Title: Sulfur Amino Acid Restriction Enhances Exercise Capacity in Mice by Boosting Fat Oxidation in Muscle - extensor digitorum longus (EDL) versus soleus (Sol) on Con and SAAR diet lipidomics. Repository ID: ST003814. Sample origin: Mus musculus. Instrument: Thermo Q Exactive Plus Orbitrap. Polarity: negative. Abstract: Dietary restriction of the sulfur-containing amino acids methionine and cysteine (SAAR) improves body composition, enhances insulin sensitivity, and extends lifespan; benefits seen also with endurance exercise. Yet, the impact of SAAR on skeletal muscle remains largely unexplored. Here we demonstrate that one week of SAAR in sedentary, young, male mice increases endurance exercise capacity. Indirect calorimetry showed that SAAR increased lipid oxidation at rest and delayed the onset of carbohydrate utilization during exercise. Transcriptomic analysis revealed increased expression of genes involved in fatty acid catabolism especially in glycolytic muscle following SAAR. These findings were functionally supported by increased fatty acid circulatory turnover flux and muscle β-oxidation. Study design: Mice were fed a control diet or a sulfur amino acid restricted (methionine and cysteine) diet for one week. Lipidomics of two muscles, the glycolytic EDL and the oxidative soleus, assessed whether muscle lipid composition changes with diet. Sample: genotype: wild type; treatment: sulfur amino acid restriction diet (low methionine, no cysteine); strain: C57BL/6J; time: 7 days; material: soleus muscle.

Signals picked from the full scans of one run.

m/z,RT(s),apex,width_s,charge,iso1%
928.512,654,2.8e5,11,-,-
369.337,654,1.8e5,17,-,-
997.764,654,1.7e5,8,-,-
719.617,654,1.6e5,14,-,-
557.434,654,1.5e5,12,-,-
631.421,654,1.4e5,14,-,-
355.158,655,1.0e6,11,1,28
636.338,655,5.8e5,8,1,51
427.114,655,5.6e5,10,-,-
353.210,655,4.9e5,11,-,-
481.426,655,4.8e5,11,-,-
409.311,655,4.7e5,8,-,-
254.842,655,4.7e5,10,-,-
521.457,655,4.1e5,32,-,-
442.116,655,3.4e5,6,-,-
435.115,655,3.4e5,11,-,-
255.885,655,3.0e5,10,-,-
733.566,655,2.9e5,12,-,-
279.163,655,2.5e5,10,-,-
223.850,655,2.5e5,10,-,-
398.108,655,1.5e5,7,-,-
245.103,655,1.4e5,25,-,-
977.562,655,1.4e5,14,-,-
315.254,655,1.4e5,11,-,-
739.406,655,1.3e5,7,-,-
960.553,655,1.3e5,28,-,-
732.294,657,6.3e5,32,1,41
431.112,657,5.4e5,8,-,-
501.242,657,4.9e5,10,-,-
893.680,657,4.2e5,10,1,66
516.312,657,2.5e5,14,-,-
256.363,658,8.7e5,11,-,-
451.416,658,7.2e5,14,1,37
574.451,658,3.7e5,6,-,-
490.147,658,3.4e5,6,-,-
313.192,658,3.3e5,11,-,-
981.549,658,2.9e5,8,1,64
751.576,658,2.9e5,18,-,-
812.680,658,2.2e5,11,-,-
339.242,660,4.3e5,12,-,-
765.610,660,4.2e5,39,-,-
573.489,660,3.5e5,10,-,-
930.527,660,3.2e5,15,1,60
309.280,660,1.9e5,32,-,-
779.466,660,1.7e5,8,-,-
778.595,660,1.6e5,42,1,74
431.194,660,1.6e5,10,-,-
880.571,661,8.2e5,11,1,54
539.468,661,2.8e5,15,1,45
293.248,661,2.4e5,8,-,-
757.610,661,2.3e5,18,-,-
961.568,661,2.1e5,8,1,85
850.580,661,2.0e5,45,-,-
250.146,661,1.9e5,10,-,-
339.291,661,1.7e5,11,-,-
342.101,661,1.5e5,8,-,-
627.414,661,1.4e5,6,-,-
595.494,661,1.4e5,21,-,-
395.194,661,1.3e5,7,-,-
836.508,662,2.0e5,18,1,52
813.598,662,2.0e5,7,1,66
841.628,662,2.0e5,11,-,-
524.476,662,1.7e5,15,-,-
700.603,662,1.7e5,19,-,-
436.206,662,1.6e5,127,-,-
271.228,662,1.4e5,53,-,-
831.558,662,1.4e5,45,-,-
473.363,662,1.3e5,25,-,-
856.529,662,1.3e5,31,-,-
551.337,664,3.2e5,10,1,43
874.581,664,2.4e5,27,-,-
379.283,664,1.7e5,14,-,-
832.569,664,1.6e5,17,1,50
435.384,665,5.9e5,11,1,32
822.529,665,4.8e5,31,-,-
897.478,665,2.5e5,8,1,49
567.499,665,1.8e5,17,1,36
459.327,665,1.6e5,13,-,-
549.489,665,1.5e5,14,-,-
879.559,665,1.4e5,21,-,-
554.487,665,1.2e5,25,-,-
626.271,667,8.4e5,10,1,33
449.254,667,5.9e5,10,1,30
457.369,667,5.3e5,10,1,36
219.845,667,4.1e5,60,-,-
898.575,667,4.0e5,27,1,27
255.099,667,3.6e5,7,-,-
395.353,667,3.3e5,13,1,30
541.501,667,3.3e5,7,-,-
221.843,667,2.9e5,60,-,-
485.231,667,2.7e5,8,-,-
327.290,667,2.4e5,10,-,-
232.976,667,2.3e5,58,-,-
579.500,667,2.2e5,20,-,-
924.597,667,2.1e5,31,-,-
743.488,667,1.5e5,10,-,-
854.448,667,1.4e5,8,-,-
345.282,668,7.8e5,13,1,26
537.489,668,5.2e5,10,1,34
467.447,668,4.2e5,14,1,27
